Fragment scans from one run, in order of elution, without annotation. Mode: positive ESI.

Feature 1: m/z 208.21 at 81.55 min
质荷比       相对强度
===================
100.111   100
182.191   66

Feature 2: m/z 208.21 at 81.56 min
质荷比       相对强度
===================
144.160   15
146.146   9
149.092   71
150.092   8
167.051   100
168.999   18
190.121   24
191.115   81

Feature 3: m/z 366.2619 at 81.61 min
质荷比       相对强度
===================
123.153   8
143.160   2
143.950   7
156.151   2
190.863   3
207.256   3
217.210   3
222.265   6
223.164   5
236.289   4
263.146   3
265.143   5
268.183   12
269.298   2
277.248   5
279.182   4
305.180   10
306.795   22
309.089   100
309.843   4
323.177   6
330.360   5
338.390   7
340.208   22
346.422   5
348.143   19
349.289   55
350.197   3

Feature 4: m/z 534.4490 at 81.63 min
质荷比       相对强度
===================
195.207   11
274.206   16
296.344   15
313.274   23
357.810   12
393.374   19
475.150   37
476.382   34
477.373   12
499.390   12
516.542   100
518.480   18
526.754   10

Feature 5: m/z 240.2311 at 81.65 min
质荷比       相对强度
===================
72.055    35
97.114    16
100.121   100
101.075   5
125.069   4
136.140   8
138.142   4
141.164   18
157.160   3
164.172   10
169.167   50
170.192   7
180.217   65
182.049   54
183.169   11
194.231   70
195.206   3
196.190   11
199.050   3
204.250   3
205.117   10
206.225   13
207.026   14
212.769   3
222.205   47

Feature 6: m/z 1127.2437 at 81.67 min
质荷比       相对强度
===================
314.205   3
420.466   3
548.428   5
643.531   2
661.160   2
678.784   2
693.764   2
698.276   4
818.947   3
828.902   3
939.705   3
956.957   3
979.870   4
987.441   4
992.083   2
1065.222  3
1066.778  3
1067.618  5
1071.426  4
1082.774  4
1084.377  6
1085.358  5
1091.549  4
1099.839  3
1109.352  36
1110.372  100
1111.500  3

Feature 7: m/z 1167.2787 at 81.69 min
质荷比       相对强度
===================
323.378   35
414.223   23
571.312   28
697.932   25
867.737   8
899.298   27
926.188   34
928.970   29
941.001   21
943.078   25
1069.055  17
1082.573  22
1095.059  46
1107.033  35
1131.688  57
1132.372  39
1144.387  19
1149.195  100
1150.359  95

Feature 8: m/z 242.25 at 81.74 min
质荷比       相对强度
===================
129.073   2
138.105   2
144.075   2
169.153   4
181.995   80
182.998   41
184.177   75
197.228   6
198.905   2
200.096   15
207.208   3
210.183   2
224.179   10
225.232   17
242.246   100

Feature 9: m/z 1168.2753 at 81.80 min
质荷比       相对强度
===================
325.184   17
537.764   9
667.447   11
783.647   9
787.951   20
813.171   18
898.120   12
905.729   22
924.285   34
948.854   12
1012.348  10
1031.191  23
1080.108  11
1109.090  11
1109.967  39
1110.864  27
1134.346  12
1150.288  37
1151.260  100
1152.338  91

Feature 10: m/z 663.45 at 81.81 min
质荷比       相对强度
===================
439.203   4
495.264   64
551.327   100
607.389   59
663.451   14

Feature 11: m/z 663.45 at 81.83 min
质荷比       相对强度
===================
551.326   15
607.390   100
646.746   6

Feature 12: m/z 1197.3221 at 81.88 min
质荷比       相对强度
===================
295.283   12
310.387   5
320.161   21
356.350   11
450.388   8
491.846   5
516.344   11
531.693   5
649.772   3
690.495   24
844.853   10
848.597   5
877.769   8
927.463   23
952.022   20
959.017   29
995.404   16
1020.285  4
1068.714  12
1071.371  14
1116.464  14
1120.350  9
1153.962  20
1164.437  7
1177.398  5
1178.448  9
1179.630  100
1180.516  90

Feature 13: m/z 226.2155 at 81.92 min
质荷比       相对强度
===================
58.090    11
100.136   54
123.160   9
133.140   2
166.183   70
168.208   7
169.180   30
180.103   71
181.138   5
184.151   5
185.068   8
186.012   11
190.172   2
208.194   100
210.179   2

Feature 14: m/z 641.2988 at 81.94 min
质荷比       相对强度
===================
267.194   36
283.217   4
311.243   2
340.011   20
524.562   12
581.475   3
622.787   4
624.118   100

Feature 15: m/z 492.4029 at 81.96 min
质荷比       相对强度
===================
137.127   7
152.116   9
208.072   7
230.285   8
231.087   11
235.285   10
241.283   8
254.173   7
264.283   9
270.283   18
307.149   34
307.827   8
318.083   6
329.282   16
376.913   21
378.671   9
379.288   12
380.228   18
406.938   6
414.198   7
416.459   12
421.049   17
430.470   9
433.103   32
434.478   44
435.109   9
437.389   17
445.187   20
446.134   7
447.462   82
457.391   20
465.546   9
474.421   100
475.399   31
481.108   12
483.739   30

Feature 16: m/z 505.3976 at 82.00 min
质荷比       相对强度
===================
128.172   10
151.101   6
167.171   13
193.189   13
221.764   4
223.152   9
224.179   13
227.281   13
255.249   9
267.213   8
269.245   7
305.320   12
329.104   13
379.248   4
385.398   6
392.113   6
393.261   12
406.432   23
411.287   8
415.124   15
421.506   38
427.253   7
433.478   5
444.724   8
445.385   47
447.390   62
463.229   10
470.452   15
473.456   14
477.567   12
478.514   19
487.577   100
488.465   39
489.428   4
495.969   17
497.697   6

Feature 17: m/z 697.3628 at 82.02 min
质荷比       相对强度
===================
167.085   5
209.266   4
305.370   10
311.321   9
312.032   5
323.317   100
340.098   25
341.962   5
347.186   5
357.064   2
394.424   5
438.322   3
441.530   4
479.529   3
492.433   4
541.566   3
552.626   5
561.796   2
573.651   4
580.783   24
599.664   6
615.924   2
637.216   5
639.445   5
663.380   4
668.602   3
678.770   11
679.614   33
680.414   88
688.960   5

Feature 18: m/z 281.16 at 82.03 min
质荷比       相对强度
===================
123.115   13
125.045   13
140.859   13
149.023   82
150.026   100
151.027   92
165.869   14
245.222   12
254.151   12
267.735   12
281.156   31

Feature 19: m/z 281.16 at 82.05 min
质荷比       相对强度
===================
149.146   9
150.046   13
151.060   15
205.121   21
206.104   40
207.069   100
221.231   3
245.294   6
246.212   2
263.141   18
264.268   6

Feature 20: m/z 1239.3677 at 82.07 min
质荷比       相对强度
===================
253.277   7
308.668   22
704.882   21
728.586   45
745.837   29
804.850   61
910.282   42
918.808   20
941.295   19
971.204   99
986.770   10
1070.285  17
1077.029  39
1087.440  33
1089.090  12
1168.081  30
1186.178  13
1191.374  12
1204.511  65
1208.202  39
1213.448  15
1221.540  100
1222.330  96
1229.914  62

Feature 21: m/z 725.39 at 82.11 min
质荷比       相对强度
===================
263.297   3
340.030   9
351.308   61
352.096   5
355.333   2
362.431   3
364.308   23
365.302   13
439.388   3
442.509   3
452.531   3
480.406   4
537.503   6
584.893   3
591.267   5
595.030   5
598.590   3
605.748   3
608.779   100
624.644   4
627.574   22
636.132   4
638.491   2
665.713   4
666.511   23
667.639   4
669.496   4
679.548   4
682.621   4
684.606   2
689.996   9
697.653   3
706.790   21
707.616   42
708.407   39
717.425   9

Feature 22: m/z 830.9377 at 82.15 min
质荷比       相对强度
===================
184.073   1
830.939   100

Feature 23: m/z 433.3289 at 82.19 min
质荷比       相对强度
===================
85.077    45
127.103   69
141.104   79
149.008   24
167.068   3
275.096   93
287.684   2
289.067   100
293.115   21
307.182   29
321.029   11
322.897   8
415.350   5
416.337   4

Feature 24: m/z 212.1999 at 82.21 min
质荷比       相对强度
===================
58.041    36
72.096    100
124.090   3
126.138   15
138.130   4
150.055   8
152.098   47
153.181   9
166.148   30
167.202   3
170.147   5
171.097   7
185.213   3
194.232   44
195.102   38
196.208   3
212.197   74

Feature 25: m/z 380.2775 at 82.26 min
质荷比       相对强度
===================
113.139   4
162.206   3
197.971   8
205.236   13
209.106   3
219.237   11
245.146   4
251.166   20
276.308   8
281.066   5
292.139   11
293.186   14
295.015   5
299.823   8
318.218   22
321.067   18
324.286   13
325.170   5
333.113   14
335.343   18
336.326   10
352.154   7
362.316   100
363.346   83
364.215   6

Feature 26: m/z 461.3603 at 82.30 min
质荷比       相对强度
===================
85.088    40
97.077    2
99.118    46
113.149   5
141.083   76
149.030   14
166.951   4
289.043   94
303.108   100
307.157   44
321.168   41
403.214   2

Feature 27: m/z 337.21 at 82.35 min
质荷比       相对强度
===================
109.034   15
123.148   7
129.156   6
143.119   2
154.010   3
168.021   4
193.107   3
236.292   4
241.063   4
245.197   13
261.256   3
266.181   14
275.274   3
279.095   11
280.146   3
281.256   10
284.044   4
291.818   4
293.269   3
295.275   10
319.316   71
320.321   26
337.212   100

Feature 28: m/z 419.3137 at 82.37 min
质荷比       相对强度
===================
113.152   13
127.116   53
140.174   4
141.134   20
149.049   20
166.932   4
189.192   3
251.142   5
261.127   21
261.914   2
265.285   6
275.210   100
279.124   11
288.303   3
289.197   24
293.172   12
295.316   3
305.020   3
307.334   6
319.936   2
334.029   2
335.081   2
346.750   4
359.278   3
361.433   4
363.339   10
376.771   2
383.286   4
384.368   7
401.415   25
402.472   15

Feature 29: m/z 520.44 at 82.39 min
质荷比       相对强度
===================
239.149   2
264.279   12
327.199   3
365.284   2
446.325   3
447.281   2
460.050   4
461.310   8
462.288   8
464.521   4
485.420   4
493.339   5
501.203   4
502.492   100
503.401   55
504.355   3

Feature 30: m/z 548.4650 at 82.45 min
质荷比       相对强度
===================
179.001   8
183.220   8
239.234   8
270.269   27
277.143   7
292.065   12
308.670   8
318.193   7
344.181   9
349.341   8
354.041   10
362.157   8
371.354   8
379.185   10
381.084   16
389.203   8
418.261   8
423.218   7
435.415   6
452.421   7
457.710   11
458.998   11
460.714   9
475.291   19
476.337   15
488.287   9
489.209   18
490.333   59
491.205   19
492.295   10
494.759   9
503.391   12
514.451   8
530.585   100
531.547   60
532.555   25

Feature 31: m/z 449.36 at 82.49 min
质荷比       相对强度
===================
85.106    38
99.136    28
141.080   80
142.104   78
149.015   4
150.049   3
151.114   4
289.237   41
290.151   100
291.233   86
307.234   5
308.187   35
309.172   36
350.309   3
371.293   6
390.270   3
413.407   4
431.485   17
432.442   3
433.236   2

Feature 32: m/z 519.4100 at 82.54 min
质荷比       相对强度
===================
133.083   9
180.956   9
245.149   9
265.182   10
281.257   16
284.178   12
289.186   8
298.219   8
311.280   12
313.373   7
322.253   18
369.316   11
376.222   14
387.293   13
407.414   16
420.490   18
429.264   13
432.339   11
434.525   16
437.139   11
444.337   11
445.118   21
458.551   14
459.366   38
460.797   11
461.438   12
476.423   24
483.274   22
485.348   6
487.191   8
492.595   34
501.545   100
502.554   100
503.381   7
505.207   9
510.795   20

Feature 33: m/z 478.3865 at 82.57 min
质荷比       相对强度
===================
101.912   4
102.127   15
106.937   4
115.006   3
167.993   19
263.900   6
289.101   4
297.980   4
304.902   21
322.914   20
326.960   4
360.837   38
419.851   100

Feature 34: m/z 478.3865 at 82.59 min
质荷比       相对强度
===================
123.166   7
131.161   5
138.178   4
168.053   15
252.165   5
254.111   9
277.260   4
320.180   4
348.381   6
361.347   8
377.455   10
380.329   6
392.228   5
395.447   6
403.960   8
404.927   5
407.416   4
418.198   26
419.191   20
420.313   20
430.223   5
432.836   5
433.455   18
434.355   4
435.419   5
436.926   4
438.211   10
443.509   6
445.316   4
446.363   26
450.114   8
451.461   9
452.343   6
460.373   100
461.389   50
462.323   8

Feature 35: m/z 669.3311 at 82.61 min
质荷比       相对强度
===================
277.281   9
283.307   3
295.246   69
311.320   4
339.964   21
369.205   2
487.106   2
535.017   3
552.675   18
561.817   2
593.703   2
610.391   3
645.888   2
651.048   7
652.224   100

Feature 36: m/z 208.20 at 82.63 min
质荷比       相对强度
===================
100.111   100
182.190   43

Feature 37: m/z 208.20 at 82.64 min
质荷比       相对强度
===================
121.013   2
149.057   23
152.072   5
166.041   4
167.211   25
168.079   4
173.121   2
182.215   32
185.982   4
190.195   6
191.053   39
208.202   100

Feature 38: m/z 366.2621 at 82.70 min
质荷比       相对强度
===================
88.120    12
127.109   5
128.094   6
140.047   5
154.091   8
159.152   8
164.028   10
184.213   7
198.233   6
198.855   12
209.174   4
217.220   4
222.206   10
223.941   10
225.983   15
227.288   6
240.298   14
246.235   11
267.977   21
269.263   3
304.285   17
306.148   33
307.365   9
308.085   16
309.144   100
311.276   5
320.203   12
321.225   47
322.389   85
323.253   10
324.886   13
330.659   7
340.164   39
348.401   59
349.411   76

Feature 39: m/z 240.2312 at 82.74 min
质荷比       相对强度
===================
100.127   100
109.083   7
122.038   3
133.106   4
151.093   8
152.142   17
157.108   9
164.199   19
169.167   28
178.214   5
181.125   70
182.119   58
184.208   8
194.133   76
195.211   13
198.125   6
223.158   48

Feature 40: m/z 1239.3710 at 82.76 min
质荷比       相对强度
===================
362.814   5
421.102   9
533.590   14
587.898   5
624.842   4
657.748   8
715.018   14
801.859   7
906.196   13
921.001   6
937.732   9
987.066   22
1084.343  4
1133.196  14
1150.297  14
1152.670  6
1157.073  12
1172.652  4
1179.527  7
1180.226  8
1192.246  14
1204.629  9
1205.537  7
1206.453  19
1223.305  100
1224.510  50

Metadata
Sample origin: Homo sapiens
Acquired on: LTQ Orbitrap Velos
Treatment: icMERS-CoV infection
Material: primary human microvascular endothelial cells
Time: 24 h
Extract: MPLEx chloroform phase (lipids)
Method: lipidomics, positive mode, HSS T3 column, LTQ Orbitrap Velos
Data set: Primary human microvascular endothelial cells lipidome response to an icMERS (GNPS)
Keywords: omics, lipidomics, MERS-CoV
